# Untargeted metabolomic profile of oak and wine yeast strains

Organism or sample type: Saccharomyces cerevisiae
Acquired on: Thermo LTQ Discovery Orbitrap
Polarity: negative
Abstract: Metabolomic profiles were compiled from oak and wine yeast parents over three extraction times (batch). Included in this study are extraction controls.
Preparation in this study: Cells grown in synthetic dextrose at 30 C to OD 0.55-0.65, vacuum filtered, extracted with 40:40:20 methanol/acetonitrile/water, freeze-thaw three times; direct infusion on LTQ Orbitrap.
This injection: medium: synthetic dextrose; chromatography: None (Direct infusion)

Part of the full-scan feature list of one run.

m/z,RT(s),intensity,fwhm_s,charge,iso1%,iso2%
72.919,23,3.1e4,7,-,-,-
72.888,23,7.3e4,5,-,-,-
163.977,23,7.0e4,6,-,-,-
164.037,23,7.0e4,6,-,-,-
154.916,23,4.3e4,14,-,-,-
655.863,24,2.9e5,3,-,-,-
656.150,24,2.1e5,5,-,-,-
163.987,24,1.1e5,3,-,-,-
164.012,24,8.4e4,7,-,-,-
160.950,24,7.4e4,15,-,-,-
238.859,24,7.3e4,7,-,-,-
292.827,24,5.2e4,9,-,-,-
272.838,24,5.1e4,12,-,-,-
72.903,24,4.7e4,5,-,-,-
700.091,24,4.4e4,7,-,-,-
236.056,24,2.8e4,3,-,-,-
655.370,25,2.4e5,2,-,-,-
655.302,25,9.6e4,3,-,-,-
72.839,25,6.3e4,5,-,-,-
357.191,25,2.8e4,4,-,-,-
679.461,25,5.7e4,4,-,-,-
115.077,25,3.6e4,3,-,-,-
81.645,25,2.7e4,6,-,-,-
486.174,26,5.0e4,19,-,-,-
164.070,26,5.0e4,6,-,-,-
656.106,26,3.8e5,4,-,-,-
236.861,26,2.5e5,12,-,-,-
326.575,26,1.9e5,5,-,-,-
59.050,26,1.6e5,13,-,-,-
198.905,26,1.3e5,13,-,-,-
220.887,26,1.2e5,13,-,-,-
115.017,26,9.6e4,14,-,-,-
163.912,26,6.2e4,4,-,-,-
293.180,26,3.7e4,3,-,-,-
87.307,26,2.9e4,10,-,-,-
655.726,27,4.5e5,6,-,-,-
655.644,27,4.0e5,5,-,-,-
655.324,27,9.3e4,4,-,-,-
163.946,27,7.6e4,7,-,-,-
72.854,27,6.3e4,4,-,-,-
163.991,27,6.0e4,3,-,-,-
157.124,27,4.1e4,6,-,-,-
280.932,27,2.9e4,5,-,-,-
655.994,27,3.2e5,3,3,62,-
656.380,27,1.1e5,5,-,-,-
163.942,27,9.7e4,14,-,-,-
72.901,27,7.5e4,4,-,-,-
164.005,27,6.5e4,7,-,-,-
326.545,27,3.8e4,4,-,-,-
163.974,27,1.0e5,7,-,-,-
195.659,27,6.3e4,9,-,-,-
72.836,27,3.2e4,6,-,-,-
655.607,28,2.5e5,5,-,-,-
655.406,28,9.2e4,4,-,-,-
326.611,28,1.1e5,6,-,-,-
655.191,28,9.2e4,8,-,-,-
655.219,28,8.5e4,4,-,-,-
72.828,28,4.5e4,4,-,-,-
655.832,29,4.7e5,5,-,-,-
163.962,29,8.6e4,9,-,-,-
326.622,29,5.6e4,4,-,-,-
72.844,29,3.9e4,19,-,-,-
171.139,29,2.7e4,4,-,-,-
655.975,29,2.5e5,6,-,-,-
656.393,29,7.8e4,2,-,-,-
211.060,29,4.3e4,15,-,-,-
700.031,29,3.4e4,6,-,-,-
357.159,29,3.3e4,7,-,-,-
164.053,30,9.0e4,3,-,-,-
72.896,30,6.4e4,10,-,-,-
656.492,30,5.5e4,4,-,-,-
72.912,30,5.0e4,12,-,-,-
327.301,30,4.4e4,6,-,-,-
72.924,30,4.3e4,4,-,-,-
486.134,30,4.2e4,7,-,-,-
72.931,30,3.6e4,2,-,-,-
655.876,30,3.6e5,7,-,-,-
656.094,30,2.9e5,7,-,-,-
326.557,30,3.2e4,5,-,-,-
655.807,31,4.4e5,4,-,-,-
163.981,31,1.0e5,6,-,-,-
72.875,31,5.6e4,15,-,-,-
137.028,31,3.9e4,13,-,-,-
83.014,31,3.0e4,3,-,-,-
655.841,31,3.4e5,6,-,-,-
163.989,31,7.7e4,11,-,-,-
164.089,31,5.0e4,4,-,-,-
656.058,32,4.2e5,4,-,-,-
656.350,32,2.1e5,4,-,-,-
656.303,32,1.3e5,5,-,-,-
164.041,32,9.7e4,5,-,-,-
656.543,32,9.3e4,2,-,-,-
72.909,32,8.2e4,1,-,-,-
164.049,32,7.7e4,9,-,-,-
164.060,32,7.5e4,3,-,-,-
164.027,32,7.3e4,3,-,-,-
72.919,32,4.9e4,5,-,-,-
72.914,32,4.8e4,15,-,-,-
395.247,32,4.8e4,9,-,-,-
164.077,32,4.3e4,3,-,-,-
